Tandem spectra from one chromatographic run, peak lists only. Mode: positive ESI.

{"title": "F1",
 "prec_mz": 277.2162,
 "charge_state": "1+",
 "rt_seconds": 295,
 "mz": [55.055, 67.055, 69.071, 71.086, 79.055, 81.070, 83.086, 91.055, 93.070, 95.050, 95.086, 97.065, 97.101, 105.070, 107.086, 109.065, 109.101, 111.081, 119.086, 121.101, 123.080, 123.117, 131.085, 133.101, 135.117, 145.101, 147.117, 149.132, 151.111, 161.132, 163.148, 175.147, 185.132, 235.169, 259.206, 277.216],
 "int": [251, 589, 328, 141, 485, 623, 247, 169, 999, 111, 469, 88, 124, 236, 673, 84, 332, 144, 273, 556, 79, 107, 89, 304, 580, 53, 240, 290, 87, 146, 106, 85, 79, 100, 110, 796]}

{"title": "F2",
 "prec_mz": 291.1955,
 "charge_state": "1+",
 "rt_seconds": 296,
 "mz": [57.070, 65.938, 67.055, 69.071, 71.086, 79.055, 81.034, 81.070, 83.086, 85.065, 91.055, 93.070, 95.050, 95.086, 99.081, 105.070, 107.049, 107.086, 119.085, 121.101, 131.086, 133.065, 133.101, 135.080, 141.091, 145.101, 147.116, 149.096, 151.111, 175.112, 177.091, 179.106, 193.122, 245.189, 273.184, 291.194],
 "int": [90, 63, 79, 109, 999, 103, 92, 138, 79, 72, 114, 132, 208, 202, 774, 75, 171, 170, 62, 64, 101, 61, 97, 80, 79, 82, 80, 79, 253, 227, 188, 93, 352, 185, 61, 227]}

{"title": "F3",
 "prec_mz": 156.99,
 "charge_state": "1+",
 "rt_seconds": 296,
 "mz": [53.940, 72.938, 74.938, 78.998, 92.948, 97.008, 102.092, 106.992, 110.071, 113.964, 114.966, 115.964, 116.973, 125.003, 126.955, 130.008, 133.951, 133.975, 142.078, 148.019, 156.991],
 "int": [13, 22, 305, 88, 95, 171, 17, 473, 27, 19, 16, 999, 18, 552, 17, 11, 13, 159, 10, 11, 11]}

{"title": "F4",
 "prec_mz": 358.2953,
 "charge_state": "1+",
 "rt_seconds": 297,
 "mz": [55.055, 63.900, 67.055, 69.070, 74.060, 81.070, 84.045, 86.060, 95.086, 98.060, 102.055, 104.071, 107.085, 109.101, 121.101, 142.087, 170.212, 234.169, 304.264, 307.928, 322.274],
 "int": [38, 37, 144, 58, 176, 85, 682, 999, 93, 48, 514, 44, 58, 64, 71, 51, 35, 40, 150, 43, 67]}

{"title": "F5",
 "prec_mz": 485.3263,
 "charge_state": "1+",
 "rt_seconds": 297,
 "mz": [69.070, 81.070, 95.086, 105.070, 107.086, 119.086, 121.102, 123.117, 133.101, 135.117, 159.117, 173.133, 175.148, 185.132, 187.148, 189.164, 197.133, 207.065, 213.128, 217.159, 221.154, 227.143, 231.139, 233.153, 235.096, 249.149, 399.290, 403.299, 421.311, 435.135, 439.320, 449.303, 467.160, 467.315, 468.319, 485.326],
 "int": [26, 18, 45, 24, 12, 35, 33, 23, 25, 24, 23, 78, 56, 19, 33, 35, 18, 37, 29, 27, 19, 21, 19, 27, 20, 24, 23, 61, 35, 11, 33, 50, 23, 465, 72, 999]}

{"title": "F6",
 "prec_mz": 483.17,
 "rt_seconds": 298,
 "mz": [121.102, 205.050, 219.102, 231.066, 247.097, 248.104, 255.065, 335.089, 351.086, 371.147, 377.138, 379.081, 387.123, 389.101, 391.117, 404.125, 405.088, 405.133, 406.138, 415.116, 416.126, 417.089, 418.102, 419.110, 420.117, 432.120, 433.127, 434.078, 434.134, 435.145, 436.147, 447.080, 447.143, 448.147, 465.154, 466.159],
 "int": [12, 19, 12, 45, 57, 54, 46, 13, 15, 12, 18, 56, 17, 17, 36, 74, 12, 189, 39, 44, 45, 94, 72, 184, 58, 443, 686, 13, 256, 227, 44, 14, 430, 93, 999, 192]}

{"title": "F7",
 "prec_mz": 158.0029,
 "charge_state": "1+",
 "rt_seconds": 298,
 "mz": [55.935, 57.071, 60.987, 63.003, 72.938, 74.938, 76.934, 78.998, 88.969, 90.948, 92.949, 94.944, 97.008, 102.092, 106.992, 107.951, 115.964, 116.961, 117.960, 125.003, 128.951, 130.008, 133.975, 135.945, 135.970, 146.961, 148.018, 153.956, 158.003],
 "int": [87, 12, 15, 15, 15, 117, 42, 161, 17, 20, 35, 13, 320, 44, 903, 18, 312, 13, 129, 999, 109, 21, 55, 60, 27, 28, 20, 21, 21]}

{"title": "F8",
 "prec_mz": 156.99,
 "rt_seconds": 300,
 "mz": [72.938, 74.938, 78.998, 92.948, 97.008, 102.092, 106.992, 110.072, 113.964, 114.966, 115.964, 116.972, 125.003, 126.955, 133.975, 148.018, 156.991],
 "int": [19, 309, 87, 107, 158, 11, 438, 18, 19, 14, 999, 18, 504, 21, 180, 11, 10]}

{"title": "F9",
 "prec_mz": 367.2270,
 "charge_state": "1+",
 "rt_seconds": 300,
 "mz": [63.998, 67.055, 69.071, 71.050, 79.055, 81.070, 91.055, 93.070, 105.070, 107.086, 109.101, 117.070, 123.044, 123.117, 135.044, 135.117, 175.075, 183.185, 189.091, 202.098, 209.096, 215.107, 225.091, 226.095, 227.106, 233.096, 251.106, 252.109, 265.122, 265.158, 266.126, 267.138, 268.142, 293.153, 294.158, 349.215],
 "int": [139, 11, 62, 32, 14, 81, 49, 99, 350, 41, 66, 12, 45, 14, 44, 76, 36, 14, 66, 11, 35, 17, 118, 13, 179, 16, 210, 13, 284, 81, 92, 999, 68, 744, 81, 14]}

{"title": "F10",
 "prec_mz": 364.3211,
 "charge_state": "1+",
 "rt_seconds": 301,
 "mz": [57.071, 70.066, 71.086, 86.061, 88.076, 89.060, 91.055, 92.058, 102.092, 104.071, 118.086, 212.237, 242.248, 254.248, 256.263, 257.267, 272.258, 273.261, 364.321],
 "int": [24, 22, 16, 24, 81, 11, 999, 27, 54, 11, 51, 23, 122, 33, 536, 37, 368, 20, 266]}

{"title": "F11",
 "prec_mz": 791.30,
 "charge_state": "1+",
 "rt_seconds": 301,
 "mz": [132.081, 160.076, 161.079, 178.086, 179.090, 188.071, 206.081, 207.084, 213.091, 215.106, 243.102, 262.106],
 "int": [49, 111, 12, 377, 51, 19, 999, 158, 11, 12, 11, 18]}

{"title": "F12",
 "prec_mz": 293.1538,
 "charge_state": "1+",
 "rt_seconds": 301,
 "mz": [55.055, 57.071, 67.055, 69.070, 71.050, 79.055, 81.070, 91.055, 93.070, 95.050, 95.086, 105.070, 107.050, 107.086, 109.101, 117.070, 119.086, 121.101, 129.070, 131.049, 133.101, 137.096, 145.101, 151.112, 187.075, 189.091, 201.091, 202.099, 209.097, 223.111, 233.096, 250.098, 251.106, 265.158, 278.130, 293.153],
 "int": [63, 77, 127, 163, 59, 131, 200, 355, 149, 296, 133, 952, 62, 121, 61, 177, 61, 64, 63, 65, 70, 184, 60, 184, 197, 301, 70, 710, 384, 381, 78, 131, 765, 224, 71, 999]}

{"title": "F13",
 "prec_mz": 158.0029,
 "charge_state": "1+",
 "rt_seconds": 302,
 "mz": [55.935, 57.071, 60.987, 63.003, 72.938, 74.938, 76.934, 78.998, 88.969, 90.948, 92.949, 94.944, 97.008, 102.092, 106.992, 107.951, 114.972, 115.964, 116.968, 117.960, 125.003, 128.951, 130.008, 133.975, 135.945, 135.970, 146.961, 148.019, 153.956, 158.003],
 "int": [76, 12, 11, 19, 15, 108, 42, 167, 14, 17, 33, 14, 312, 37, 877, 16, 12, 313, 11, 121, 999, 97, 26, 48, 54, 21, 29, 19, 17, 18]}

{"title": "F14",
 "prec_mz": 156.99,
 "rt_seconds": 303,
 "mz": [53.940, 72.938, 74.938, 78.998, 92.949, 97.008, 102.092, 106.992, 110.072, 113.964, 114.966, 115.964, 116.973, 125.003, 126.956, 130.008, 133.975, 148.019, 156.991],
 "int": [12, 17, 324, 84, 87, 167, 12, 456, 17, 13, 14, 999, 18, 502, 16, 10, 178, 12, 16]}

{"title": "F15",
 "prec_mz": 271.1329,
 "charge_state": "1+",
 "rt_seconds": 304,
 "mz": [57.071, 58.066, 70.977, 71.086, 81.070, 84.960, 95.086, 111.081, 197.132, 199.075, 210.104, 211.112, 213.164, 225.127, 229.123, 238.098, 253.122, 254.125, 271.132],
 "int": [37, 48, 27, 32, 47, 37, 33, 34, 47, 422, 65, 51, 30, 191, 42, 74, 999, 38, 774]}

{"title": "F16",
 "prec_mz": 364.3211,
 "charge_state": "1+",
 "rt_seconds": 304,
 "mz": [57.071, 70.066, 71.086, 86.061, 88.076, 89.060, 91.055, 92.058, 102.092, 104.071, 118.086, 212.237, 242.248, 254.248, 256.263, 257.266, 272.258, 364.320],
 "int": [27, 20, 12, 30, 66, 19, 999, 22, 53, 10, 52, 21, 130, 29, 556, 37, 333, 286]}

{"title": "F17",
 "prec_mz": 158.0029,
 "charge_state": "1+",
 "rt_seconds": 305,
 "mz": [55.935, 57.071, 60.987, 63.003, 72.938, 74.938, 76.934, 78.997, 88.969, 90.948, 92.948, 94.944, 97.008, 102.092, 106.992, 107.951, 114.972, 115.964, 116.961, 117.960, 125.003, 128.951, 130.008, 133.975, 135.945, 135.970, 146.961, 148.018, 153.956, 158.003],
 "int": [82, 12, 16, 15, 13, 136, 45, 162, 14, 15, 41, 14, 316, 39, 880, 15, 10, 328, 14, 137, 999, 100, 22, 57, 48, 23, 29, 21, 17, 19]}

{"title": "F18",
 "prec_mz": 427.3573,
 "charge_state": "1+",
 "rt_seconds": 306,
 "mz": [64.015, 64.019, 69.071, 81.070, 83.086, 93.070, 95.086, 96.089, 97.101, 105.071, 107.049, 107.086, 109.101, 119.086, 121.065, 121.101, 123.117, 131.085, 133.101, 135.117, 137.132, 145.102, 147.117, 149.133, 157.101, 159.116, 161.132, 163.148, 173.132, 175.148, 185.132, 187.148, 189.163, 191.179, 199.149, 201.164],
 "int": [181, 215, 197, 654, 174, 124, 999, 109, 106, 113, 150, 229, 443, 193, 333, 330, 323, 132, 197, 288, 758, 166, 113, 208, 105, 231, 139, 128, 189, 104, 128, 184, 117, 106, 143, 124]}

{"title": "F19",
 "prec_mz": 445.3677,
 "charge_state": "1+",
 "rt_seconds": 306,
 "mz": [67.055, 69.070, 71.050, 81.070, 83.086, 93.070, 95.086, 97.065, 97.102, 99.080, 105.070, 107.086, 109.102, 119.086, 121.101, 123.117, 133.101, 135.117, 137.132, 145.101, 147.117, 149.132, 151.112, 159.117, 161.132, 163.148, 173.132, 175.148, 177.163, 187.149, 189.164, 191.179, 201.164, 203.179, 205.159, 219.176],
 "int": [96, 136, 299, 705, 249, 304, 999, 120, 98, 207, 370, 609, 732, 595, 585, 353, 415, 804, 233, 529, 591, 338, 92, 351, 704, 397, 353, 548, 238, 486, 510, 598, 615, 402, 75, 75]}

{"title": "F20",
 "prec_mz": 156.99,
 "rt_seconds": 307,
 "mz": [53.940, 72.938, 74.938, 78.998, 92.948, 97.008, 102.092, 106.992, 110.071, 113.964, 115.964, 116.973, 125.003, 126.956, 130.008, 133.975, 156.990],
 "int": [13, 18, 321, 79, 94, 161, 10, 420, 21, 12, 999, 18, 499, 17, 11, 176, 11]}

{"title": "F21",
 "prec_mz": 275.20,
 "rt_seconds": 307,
 "mz": [55.055, 67.055, 69.070, 79.055, 81.070, 83.050, 91.055, 93.070, 95.086, 97.065, 105.070, 107.086, 109.065, 109.101, 117.070, 119.086, 121.065, 121.101, 123.081, 131.086, 133.101, 135.117, 145.101, 147.116, 149.096, 157.101, 159.117, 161.096, 161.132, 163.112, 173.096, 173.132, 175.111, 201.127, 257.190, 275.200],
 "int": [171, 186, 218, 245, 394, 266, 301, 369, 353, 134, 475, 265, 288, 173, 148, 370, 231, 285, 159, 333, 526, 189, 267, 501, 143, 112, 277, 114, 104, 123, 117, 154, 105, 98, 223, 999]}

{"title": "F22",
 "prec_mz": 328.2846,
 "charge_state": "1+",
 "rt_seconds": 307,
 "mz": [56.050, 57.070, 60.045, 67.055, 74.061, 75.064, 81.071, 83.086, 89.060, 95.086, 105.034, 268.263, 280.263, 292.264],
 "int": [20, 16, 116, 17, 999, 15, 46, 12, 16, 60, 55, 13, 19, 15]}

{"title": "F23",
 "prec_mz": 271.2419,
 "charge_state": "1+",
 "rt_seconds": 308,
 "mz": [55.055, 57.071, 67.055, 69.071, 71.086, 81.070, 83.086, 95.086, 97.101, 105.070, 107.086, 109.102, 119.086, 121.101, 123.117, 133.101, 135.117, 137.133, 145.101, 147.117, 149.133, 159.117, 161.133, 163.148, 173.132, 175.148, 177.163, 187.148, 189.164, 201.164, 203.179, 209.045, 215.179, 229.195, 254.113, 271.242],
 "int": [148, 53, 73, 289, 57, 274, 152, 612, 54, 145, 316, 498, 319, 357, 342, 245, 150, 51, 213, 270, 292, 389, 584, 214, 300, 319, 138, 277, 166, 497, 52, 77, 433, 223, 54, 999]}

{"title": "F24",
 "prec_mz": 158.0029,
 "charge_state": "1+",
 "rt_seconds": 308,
 "mz": [55.935, 57.071, 60.987, 63.003, 72.938, 74.938, 76.933, 78.998, 88.969, 90.948, 92.948, 94.944, 97.008, 102.092, 106.992, 107.951, 115.964, 116.960, 117.960, 125.003, 128.951, 130.008, 133.975, 135.945, 135.970, 146.961, 148.018, 153.956, 158.003],
 "int": [82, 13, 15, 15, 13, 127, 47, 172, 13, 18, 42, 15, 307, 42, 876, 13, 343, 12, 145, 999, 92, 23, 56, 44, 24, 27, 21, 14, 21]}

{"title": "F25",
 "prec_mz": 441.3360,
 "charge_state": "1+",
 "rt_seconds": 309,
 "mz": [55.055, 57.071, 67.055, 69.070, 81.070, 83.086, 85.065, 93.070, 95.086, 97.101, 107.086, 109.101, 119.086, 121.101, 123.117, 133.101, 135.117, 137.132, 145.101, 147.117, 149.133, 159.117, 161.133, 163.148, 171.117, 173.132, 185.132, 187.148, 189.128, 191.179, 199.148, 201.127, 215.143, 227.180, 243.174, 395.330],
 "int": [65, 105, 95, 177, 721, 127, 129, 108, 999, 65, 166, 488, 110, 189, 420, 102, 152, 990, 97, 133, 137, 91, 95, 67, 67, 113, 83, 80, 68, 70, 145, 64, 200, 89, 73, 72]}

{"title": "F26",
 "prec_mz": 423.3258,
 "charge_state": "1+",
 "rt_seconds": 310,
 "mz": [69.070, 81.070, 83.086, 93.070, 95.086, 105.070, 107.086, 109.101, 119.086, 121.101, 123.117, 131.086, 133.101, 135.117, 137.133, 145.101, 147.117, 149.133, 157.101, 159.117, 161.132, 163.148, 173.132, 175.148, 185.132, 187.148, 189.164, 191.179, 199.148, 201.164, 203.180, 213.163, 215.179, 225.163, 377.320, 423.327],
 "int": [235, 504, 216, 195, 999, 317, 376, 656, 441, 426, 506, 207, 492, 364, 292, 270, 381, 292, 160, 327, 420, 194, 345, 268, 283, 712, 340, 241, 219, 268, 219, 278, 179, 175, 545, 193]}

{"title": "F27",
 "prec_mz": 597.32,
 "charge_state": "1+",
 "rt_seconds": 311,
 "mz": [116.972, 311.078, 323.078, 462.216, 477.244, 478.247, 479.253, 497.218, 498.226, 499.230, 513.251, 514.253, 515.222, 531.262, 532.266, 533.277],
 "int": [33, 52, 71, 13, 11, 112, 33, 352, 263, 20, 627, 82, 127, 999, 153, 67]}

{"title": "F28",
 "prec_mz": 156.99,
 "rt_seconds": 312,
 "mz": [72.938, 74.938, 78.998, 92.949, 97.008, 106.992, 110.072, 113.964, 114.966, 115.964, 116.962, 116.972, 125.003, 126.955, 133.975, 156.991],
 "int": [16, 315, 67, 104, 130, 363, 17, 14, 12, 999, 12, 23, 409, 13, 180, 13]}

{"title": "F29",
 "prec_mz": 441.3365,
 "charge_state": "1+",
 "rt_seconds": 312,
 "mz": [57.071, 67.055, 69.070, 81.070, 83.086, 85.065, 93.070, 95.086, 98.061, 105.070, 107.086, 109.101, 119.086, 121.101, 123.117, 133.101, 135.117, 137.132, 145.101, 147.117, 149.132, 159.117, 161.132, 171.117, 173.133, 177.128, 185.132, 187.148, 199.148, 201.128, 215.143, 217.158, 223.133, 227.180, 243.175, 395.329],
 "int": [126, 84, 121, 637, 133, 123, 62, 970, 57, 59, 111, 422, 95, 153, 401, 96, 152, 999, 66, 114, 150, 86, 99, 63, 83, 75, 91, 83, 100, 74, 191, 59, 65, 71, 60, 70]}

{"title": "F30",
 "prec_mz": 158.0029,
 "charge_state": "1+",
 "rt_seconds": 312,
 "mz": [55.935, 60.987, 63.003, 63.939, 74.938, 76.933, 78.997, 88.969, 90.948, 92.948, 94.944, 95.049, 97.008, 102.092, 106.992, 107.951, 114.972, 115.964, 116.960, 117.960, 125.003, 128.951, 130.008, 133.975, 135.945, 135.970, 146.961, 148.018, 153.956, 158.003],
 "int": [68, 15, 15, 27, 137, 56, 167, 13, 16, 39, 15, 11, 322, 42, 904, 21, 12, 361, 14, 150, 999, 93, 21, 62, 43, 28, 27, 14, 19, 18]}

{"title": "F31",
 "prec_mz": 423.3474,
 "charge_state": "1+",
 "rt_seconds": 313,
 "mz": [55.055, 57.071, 67.055, 69.070, 71.086, 79.055, 81.070, 83.086, 85.102, 91.055, 93.070, 95.086, 97.065, 97.102, 105.070, 107.086, 109.102, 119.086, 121.101, 123.117, 131.086, 133.101, 135.117, 137.133, 145.101, 147.117, 149.133, 157.101, 159.117, 161.132, 171.117, 173.132, 185.132, 187.148, 197.190, 387.325],
 "int": [171, 348, 450, 348, 343, 214, 819, 265, 270, 210, 371, 999, 161, 145, 455, 442, 455, 456, 501, 234, 251, 515, 332, 176, 172, 579, 147, 146, 156, 303, 169, 168, 172, 176, 147, 141]}

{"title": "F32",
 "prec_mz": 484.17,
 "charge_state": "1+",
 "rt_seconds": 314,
 "mz": [97.065, 231.065, 234.089, 235.093, 247.097, 377.137, 381.095, 390.109, 391.117, 392.122, 404.125, 405.133, 406.137, 415.120, 416.124, 417.134, 419.112, 420.115, 421.122, 432.121, 433.128, 434.136, 435.139, 436.144, 437.164, 438.164, 447.143, 448.150, 465.154, 466.158, 467.160],
 "int": [23, 24, 43, 13, 23, 11, 16, 19, 61, 20, 22, 61, 35, 14, 69, 43, 316, 153, 14, 21, 64, 656, 312, 41, 31, 15, 40, 26, 999, 569, 66]}

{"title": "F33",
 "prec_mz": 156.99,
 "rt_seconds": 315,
 "mz": [72.938, 74.938, 78.998, 92.948, 97.008, 106.992, 110.071, 113.964, 114.967, 115.964, 116.972, 125.003, 126.955, 133.975, 142.078, 156.991],
 "int": [13, 328, 82, 98, 150, 385, 21, 13, 13, 999, 21, 445, 11, 181, 11, 11]}

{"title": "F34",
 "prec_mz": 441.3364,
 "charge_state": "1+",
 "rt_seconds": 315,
 "mz": [57.071, 67.055, 69.070, 81.070, 83.086, 85.065, 95.086, 97.101, 105.070, 107.086, 109.101, 119.086, 121.101, 123.117, 133.101, 135.117, 137.132, 145.101, 147.117, 149.132, 157.101, 159.117, 161.132, 163.148, 171.116, 173.132, 177.127, 185.132, 187.148, 189.128, 189.164, 191.180, 199.148, 215.143, 227.179, 395.332],
 "int": [97, 97, 149, 679, 150, 111, 988, 80, 87, 134, 365, 108, 182, 448, 116, 152, 999, 87, 105, 137, 80, 99, 77, 80, 95, 92, 84, 99, 103, 76, 87, 78, 108, 187, 82, 76]}

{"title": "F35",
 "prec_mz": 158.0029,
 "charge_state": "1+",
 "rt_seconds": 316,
 "mz": [55.935, 57.070, 60.987, 63.003, 64.963, 74.938, 76.933, 78.998, 90.948, 92.949, 94.944, 95.049, 97.008, 102.092, 106.992, 107.951, 115.964, 116.961, 117.960, 125.003, 128.951, 130.008, 133.975, 135.945, 135.970, 146.961, 148.018, 153.956, 158.003],
 "int": [74, 11, 16, 20, 11, 163, 62, 170, 19, 49, 16, 14, 323, 49, 925, 14, 392, 16, 184, 999, 84, 23, 70, 39, 25, 28, 25, 14, 19]}

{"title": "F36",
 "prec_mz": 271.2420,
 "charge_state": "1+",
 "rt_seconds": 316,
 "mz": [55.055, 57.070, 67.055, 69.070, 81.070, 83.086, 93.070, 95.086, 97.101, 105.070, 107.086, 109.101, 119.086, 121.101, 123.117, 131.085, 133.101, 135.117, 137.133, 145.101, 147.117, 149.133, 159.117, 161.132, 163.148, 173.133, 175.148, 177.163, 187.148, 189.164, 201.164, 215.179, 229.195, 243.210, 254.113, 271.242],
 "int": [77, 88, 72, 211, 223, 104, 119, 491, 62, 124, 275, 498, 330, 236, 183, 103, 240, 224, 32, 209, 265, 253, 362, 577, 237, 237, 240, 108, 227, 153, 490, 333, 222, 27, 72, 999]}

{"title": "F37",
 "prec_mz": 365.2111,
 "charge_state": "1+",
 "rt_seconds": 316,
 "mz": [55.055, 67.055, 69.070, 79.055, 81.070, 83.086, 91.055, 93.070, 95.086, 105.070, 107.086, 109.065, 109.101, 121.101, 123.044, 123.117, 133.101, 135.044, 137.060, 215.106, 225.091, 227.107, 239.106, 251.107, 253.085, 253.121, 256.263, 265.122, 266.127, 272.258, 281.117, 282.120, 283.132, 291.138, 337.195, 347.200],
 "int": [51, 140, 413, 40, 241, 85, 745, 118, 314, 999, 427, 49, 699, 51, 114, 197, 493, 258, 40, 47, 248, 837, 41, 51, 44, 84, 184, 667, 47, 140, 317, 89, 43, 173, 111, 156]}

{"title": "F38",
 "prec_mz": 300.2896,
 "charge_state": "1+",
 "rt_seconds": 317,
 "mz": [55.055, 56.050, 57.070, 58.066, 60.045, 67.055, 69.070, 71.086, 79.055, 81.070, 83.086, 85.102, 86.060, 93.070, 95.086, 100.076, 101.898, 104.071, 107.086, 109.101, 119.086, 147.116, 158.964, 240.232, 240.992, 252.268, 264.269, 275.871, 282.279, 300.289],
 "int": [43, 185, 222, 377, 36, 44, 116, 126, 35, 131, 39, 96, 27, 83, 116, 47, 28, 546, 27, 35, 26, 22, 21, 38, 28, 183, 127, 23, 300, 999]}

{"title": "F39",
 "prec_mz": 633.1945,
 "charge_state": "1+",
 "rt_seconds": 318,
 "mz": [80.055, 147.044, 150.194, 456.541, 511.595, 633.194],
 "int": [13, 11, 12, 12, 13, 999]}

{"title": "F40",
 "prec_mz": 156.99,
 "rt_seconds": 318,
 "mz": [63.993, 72.938, 74.938, 78.998, 92.949, 97.008, 106.992, 110.072, 113.964, 115.964, 116.973, 125.003, 126.956, 133.975, 156.990],
 "int": [22, 14, 322, 65, 103, 130, 343, 13, 15, 999, 20, 377, 11, 181, 17]}

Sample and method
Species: Euphorbiaceae
Acquired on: Q-Exactive Plus
Preparation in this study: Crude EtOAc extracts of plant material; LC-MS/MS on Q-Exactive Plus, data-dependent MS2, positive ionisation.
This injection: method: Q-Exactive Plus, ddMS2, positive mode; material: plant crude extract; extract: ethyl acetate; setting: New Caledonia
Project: New Caledonian Euphorbiaceae part2
MassIVE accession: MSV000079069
